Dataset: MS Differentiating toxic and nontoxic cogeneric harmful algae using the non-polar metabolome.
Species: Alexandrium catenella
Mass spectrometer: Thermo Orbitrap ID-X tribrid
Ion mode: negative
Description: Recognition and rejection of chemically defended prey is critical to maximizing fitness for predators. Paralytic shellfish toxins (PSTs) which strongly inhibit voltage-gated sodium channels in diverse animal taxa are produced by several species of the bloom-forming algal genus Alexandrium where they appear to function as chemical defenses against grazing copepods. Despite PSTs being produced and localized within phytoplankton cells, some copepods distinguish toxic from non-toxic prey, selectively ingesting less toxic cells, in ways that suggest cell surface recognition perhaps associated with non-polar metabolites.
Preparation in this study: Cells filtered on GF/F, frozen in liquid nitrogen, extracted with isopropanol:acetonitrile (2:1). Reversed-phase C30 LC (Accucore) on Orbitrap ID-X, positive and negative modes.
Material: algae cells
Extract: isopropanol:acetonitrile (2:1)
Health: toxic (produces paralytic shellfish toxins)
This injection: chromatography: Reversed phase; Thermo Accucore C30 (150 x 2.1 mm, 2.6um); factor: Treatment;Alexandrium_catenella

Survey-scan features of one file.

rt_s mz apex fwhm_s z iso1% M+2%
379 1003.485 5.1e6 4 1 79 36
379 1055.478 1.5e6 4 1 72 34
379 1071.473 5.5e5 3 1 71 37
382 1123.713 6.2e5 4 1 72 26
382 158.975 6.2e5 11 - - -
385 1011.570 7.3e7 6 1 77 30
385 1079.559 4.8e6 4 1 70 25
385 1978.144 3.9e6 4 1 126 -
385 1125.549 2.1e6 4 1 77 30
385 1001.543 6.6e5 5 1 76 49
386 1073.698 9.7e5 5 1 85 15
386 833.652 5.6e5 5 1 56 19
386 1316.809 1.1e6 4 1 73 27
386 158.975 7.7e5 3 - - -
387 725.499 8.1e5 3 1 38 -
388 859.667 9.7e5 4 1 56 17
388 657.512 2.0e6 4 1 38 9
388 1075.713 1.3e6 4 1 78 24
388 1047.715 1.0e6 4 1 73 18
388 158.975 9.5e5 4 - - -
388 1520.105 9.0e5 3 1 105 63
388 927.469 6.4e5 4 1 75 48
389 751.515 7.7e5 4 1 43 11
389 1001.506 6.5e5 4 1 67 46
389 639.520 7.6e5 3 1 41 -
390 553.531 1.8e7 4 1 37 6
390 683.527 7.5e6 4 1 40 9
390 682.531 1.7e6 4 - - -
390 1062.065 6.6e5 3 1 65 25
390 973.678 6.5e5 6 1 59 -
391 1016.741 9.7e6 4 1 62 22
392 579.546 3.0e6 4 1 38 7
392 709.543 2.2e6 3 1 34 9
392 917.631 2.5e6 3 1 66 26
392 623.573 6.8e5 3 1 43 -
393 299.099 6.2e5 16 1 13 -
394 1097.731 3.8e6 4 1 72 27
394 1017.501 1.6e6 6 1 75 37
395 954.704 1.8e7 4 1 63 21
395 1022.692 8.7e5 4 1 71 25
398 1175.745 1.1e7 3 1 74 28
398 158.975 1.1e6 3 - - -
398 1061.450 8.5e5 3 1 70 101
398 866.339 7.2e5 3 1 43 -
398 999.694 9.9e5 6 1 67 22
398 927.697 5.7e5 3 1 63 16
399 953.713 1.4e6 3 1 40 -
399 1011.571 7.7e5 6 1 70 24
399 1350.781 2.2e6 3 1 74 31
399 1011.607 1.5e6 3 1 75 27
399 1005.597 5.9e5 3 1 78 21
400 1597.070 8.7e5 4 1 106 55
400 1125.762 8.7e5 3 1 72 37
400 1232.842 5.4e5 4 1 79 32
400 1075.713 3.9e7 3 1 67 22
400 1143.701 7.6e5 4 1 77 28
402 1101.729 1.1e6 3 1 70 27
402 1039.747 6.4e5 4 1 82 22
403 1182.826 9.2e5 4 1 73 25
404 956.719 3.7e7 4 1 59 21
404 1868.443 6.8e5 3 1 105 66
404 637.589 7.5e6 3 1 45 11
404 1270.824 1.5e6 3 1 72 30
404 1024.708 1.1e6 4 1 58 23
404 1387.964 6.8e5 4 1 81 35
404 995.720 5.8e5 7 1 65 -
405 1282.857 5.7e5 3 1 84 34
405 1029.537 5.7e5 4 1 76 43
405 1045.532 2.5e6 3 1 78 37
405 1099.746 7.0e5 3 1 67 -
406 1075.746 2.4e6 3 1 72 28
406 887.699 7.1e5 3 1 55 19
407 1359.879 6.5e5 4 1 95 37
407 1544.387 6.0e5 3 1 87 82
409 1125.762 1.3e7 4 1 78 29
410 1151.778 2.5e6 3 1 75 32
410 1025.731 2.5e6 4 1 65 61
411 1051.746 3.4e6 3 1 75 22
411 581.562 3.2e6 3 1 37 5
411 685.543 2.0e6 3 1 44 9
412 1045.532 4.7e6 3 1 71 36
412 1103.745 4.7e6 3 1 74 24
413 1053.741 6.2e5 7 1 99 34
414 1089.482 5.5e5 4 1 71 96
415 1210.858 1.5e6 3 1 70 31
417 1236.873 2.7e6 3 1 78 34
417 894.370 8.7e5 4 1 40 10
417 158.975 8.5e5 4 - - -
417 953.709 8.8e5 6 1 69 20
422 993.762 6.4e5 3 1 63 22
422 1053.762 2.2e6 4 1 70 22
423 1079.777 9.2e6 4 1 71 25
424 1105.793 1.5e6 4 1 69 27
424 1205.825 1.3e6 4 1 80 34
427 1034.789 7.5e5 3 1 63 25
433 981.741 1.3e6 7 1 66 24
437 1357.912 8.0e5 4 1 86 46
445 1485.975 1.3e6 3 1 99 51
446 1550.005 1.3e6 7 1 36 -
448 1547.998 2.5e6 7 1 99 -
449 1385.944 5.0e6 4 1 92 43
462 1413.975 8.3e5 3 1 91 43
471 1427.998 5.9e5 4 1 95 47
486 1456.029 5.9e5 5 1 90 42
505 248.961 7.8e5 8 1 4 -
531 299.099 8.9e5 11 - - -
538 248.961 8.6e5 32 1 4 -
704 860.847 8.4e5 7 - - -
704 928.835 6.0e5 7 - - -
706 452.923 1.5e6 8 1 8 -
706 588.897 1.5e6 9 1 13 -
706 520.911 1.4e6 9 1 10 3
706 656.885 1.4e6 8 1 12 5
706 724.872 1.4e6 8 1 13 -
706 384.935 1.2e6 8 1 6 -
706 792.860 1.1e6 8 - - -
706 316.948 1.0e6 10 - - -
706 248.961 1.0e6 8 - - -
712 158.975 8.8e5 8 1 4 -
